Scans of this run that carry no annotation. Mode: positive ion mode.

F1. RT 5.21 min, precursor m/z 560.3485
{"mz": [560.3428, 558.3140, 557.8297, 557.3373, 451.1874, 356.1702, 293.1077, 277.1082, 270.1471, 267.1617, 233.0715, 229.1408, 218.1125, 185.1422, 183.1237, 180.1113, 177.1235, 168.1115, 146.1033, 144.0888, 136.0836, 134.0986, 133.0918, 124.0885, 120.0853, 111.0838, 109.0721, 102.0724],
 "i": [1000, 53, 97, 145, 46, 42, 48, 43, 37, 54, 51, 36, 42, 42, 40, 171, 83, 63, 78, 37, 53, 46, 149, 53, 55, 46, 42, 76]}

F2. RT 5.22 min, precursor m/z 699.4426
{"mz": [697.4124, 696.4104, 499.2719, 463.2820, 433.8044, 391.2870, 384.1621, 324.2282, 310.7148, 303.1880, 298.7072, 297.7103, 293.1928, 265.1776, 261.1472, 258.1312, 243.1360, 239.1649, 229.1642, 221.1494, 199.1093, 180.1108, 177.1227, 155.0766, 153.0683, 133.0941, 107.0569, 91.0493],
 "i": [432, 489, 234, 253, 253, 262, 220, 234, 248, 284, 291, 236, 232, 298, 248, 265, 262, 232, 227, 298, 274, 872, 470, 355, 248, 1000, 210, 208]}

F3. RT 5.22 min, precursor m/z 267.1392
{"mz": [231.1453, 231.1060, 221.1390, 215.0963, 207.1145, 203.1153, 199.0886, 192.1128, 189.1033, 180.0847, 179.1270, 175.0744, 173.9872, 166.0897, 165.0649, 161.1050, 161.0802, 152.0558, 151.0495, 149.1093, 145.1110, 143.0987, 141.1027, 121.0752, 117.0757, 103.0438, 101.0376, 101.0241],
 "i": [162, 168, 259, 149, 171, 486, 166, 287, 194, 173, 145, 175, 156, 186, 1000, 307, 205, 238, 149, 177, 339, 143, 147, 156, 456, 149, 143, 162]}

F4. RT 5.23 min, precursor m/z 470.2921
{"mz": [470.2923, 468.3391, 347.2112, 347.1452, 346.2040, 346.1469, 345.2621, 345.2010, 344.1904, 303.1872, 289.1180, 285.1771, 272.1675, 260.1383, 212.1387, 194.0901, 182.1028, 180.1103, 178.0974, 170.1042, 167.1038, 166.0947, 156.0855, 136.0889, 134.1009, 124.0817, 115.0906, 110.0773],
 "i": [617, 88, 104, 58, 328, 128, 62, 1000, 286, 70, 64, 126, 80, 56, 56, 136, 429, 255, 64, 74, 62, 284, 113, 85, 63, 72, 57, 91]}

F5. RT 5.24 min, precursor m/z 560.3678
{"mz": [558.3333, 557.8348, 557.3263, 408.1603, 337.2290, 303.1792, 279.1140, 272.1389, 261.1443, 240.1334, 221.1513, 181.1155, 180.1131, 177.1229, 173.1386, 166.1000, 155.1092, 155.0828, 146.1014, 144.0854, 138.1029, 137.0699, 134.0959, 133.0945, 124.0885, 120.0897, 111.0823, 102.0726],
 "i": [421, 665, 345, 242, 198, 284, 186, 228, 191, 210, 233, 388, 906, 538, 186, 370, 530, 323, 264, 191, 203, 221, 345, 1000, 412, 312, 211, 536]}

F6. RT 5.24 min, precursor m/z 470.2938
{"mz": [470.2935, 468.3340, 347.2067, 346.2079, 346.1512, 345.2023, 344.1944, 343.1877, 327.1866, 317.2031, 303.1934, 286.1801, 285.1757, 185.1125, 182.1036, 180.1136, 178.1005, 175.0989, 168.1123, 166.0969, 164.0765, 160.0853, 156.0852, 152.0816, 126.1010, 124.0837, 120.0875, 110.0783],
 "i": [546, 49, 52, 217, 117, 1000, 186, 42, 55, 38, 48, 44, 111, 36, 79, 208, 40, 36, 76, 168, 43, 46, 100, 50, 86, 45, 67, 38]}

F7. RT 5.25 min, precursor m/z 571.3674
{"mz": [569.3561, 479.2679, 392.2516, 375.2309, 338.1422, 283.1883, 264.1359, 237.1235, 222.1546, 221.1537, 189.0863, 189.0658, 188.1212, 180.1126, 178.1318, 177.1241, 168.1089, 167.1048, 166.0988, 144.0871, 143.1176, 134.1019, 134.0671, 133.0938, 131.0780, 126.0986, 120.0885, 103.0625],
 "i": [184, 179, 174, 174, 174, 181, 297, 175, 174, 213, 204, 200, 252, 453, 270, 852, 293, 179, 320, 651, 233, 191, 186, 1000, 197, 234, 438, 179]}

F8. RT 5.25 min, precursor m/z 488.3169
{"mz": [488.3156, 486.2990, 474.3892, 362.2218, 361.2086, 349.1663, 347.1826, 345.1638, 301.1707, 293.2025, 233.1781, 197.1241, 196.1206, 194.1288, 194.0934, 184.1190, 182.1046, 180.1131, 179.1099, 178.1081, 168.1099, 166.0981, 150.0986, 148.0823, 126.1003, 121.0704, 111.0565, 110.0774],
 "i": [173, 23, 62, 41, 88, 29, 21, 56, 24, 25, 29, 100, 1000, 21, 31, 93, 25, 78, 55, 268, 40, 24, 31, 21, 20, 26, 23, 39]}

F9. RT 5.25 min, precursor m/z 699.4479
{"mz": [696.9132, 696.4050, 457.2520, 379.2513, 375.2223, 345.1894, 331.1605, 315.0946, 287.1681, 283.0721, 255.1752, 245.0951, 239.1722, 231.1055, 227.1564, 219.1328, 199.1075, 195.1291, 180.1141, 177.1221, 173.0886, 168.1123, 163.0889, 159.0988, 155.0803, 133.0931, 131.0782, 120.0836],
 "i": [258, 202, 132, 143, 200, 141, 132, 145, 189, 148, 140, 154, 137, 136, 151, 130, 175, 201, 289, 246, 143, 171, 133, 173, 204, 1000, 156, 139]}

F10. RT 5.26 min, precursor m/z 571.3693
{"mz": [569.3524, 551.3379, 523.3064, 463.2913, 437.2641, 311.1407, 305.2083, 302.1529, 290.1367, 287.1655, 243.1349, 221.1501, 199.1073, 189.1431, 188.0811, 180.1145, 178.1299, 177.1246, 166.1000, 150.1008, 144.0858, 135.1035, 134.0957, 133.0944, 130.0927, 126.1012, 120.0902, 111.0773],
 "i": [170, 152, 202, 204, 117, 120, 129, 117, 130, 156, 126, 180, 135, 115, 134, 475, 118, 764, 332, 157, 459, 141, 200, 1000, 135, 128, 153, 144]}

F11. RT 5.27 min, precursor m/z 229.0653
{"mz": [229.0634, 200.0616, 195.0687, 186.0737, 185.0719, 184.0648, 183.0578, 174.0754, 173.0722, 168.0681, 167.0597, 159.0556, 158.0780, 157.0753, 156.0658, 155.0704, 145.0732, 140.0681, 139.0632, 131.0808, 131.0571, 130.0795, 129.0780, 128.0708, 127.0620, 115.0614, 107.0532, 102.0537],
 "i": [317, 30, 82, 77, 326, 149, 40, 26, 75, 94, 45, 34, 131, 1000, 31, 150, 105, 71, 199, 46, 157, 27, 133, 341, 92, 40, 27, 26]}

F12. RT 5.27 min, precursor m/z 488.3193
{"mz": [488.3166, 486.3040, 474.3944, 472.2738, 362.2084, 361.2144, 347.1780, 345.1647, 293.2083, 261.1306, 198.1269, 197.1253, 196.1218, 185.1287, 184.1194, 181.1167, 180.1150, 180.0767, 179.1131, 178.1094, 177.1210, 168.1129, 166.1060, 159.1003, 150.1021, 126.1016, 120.0912, 110.0792],
 "i": [177, 28, 37, 34, 35, 42, 23, 49, 29, 21, 29, 125, 1000, 29, 91, 31, 145, 23, 62, 279, 28, 49, 24, 31, 24, 37, 25, 67]}

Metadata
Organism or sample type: Homo sapiens
Instrument: maXis
Study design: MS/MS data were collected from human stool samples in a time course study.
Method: maXis instrument, MS/MS
Material: stool
Dataset: Human Stool Study from Human Stool
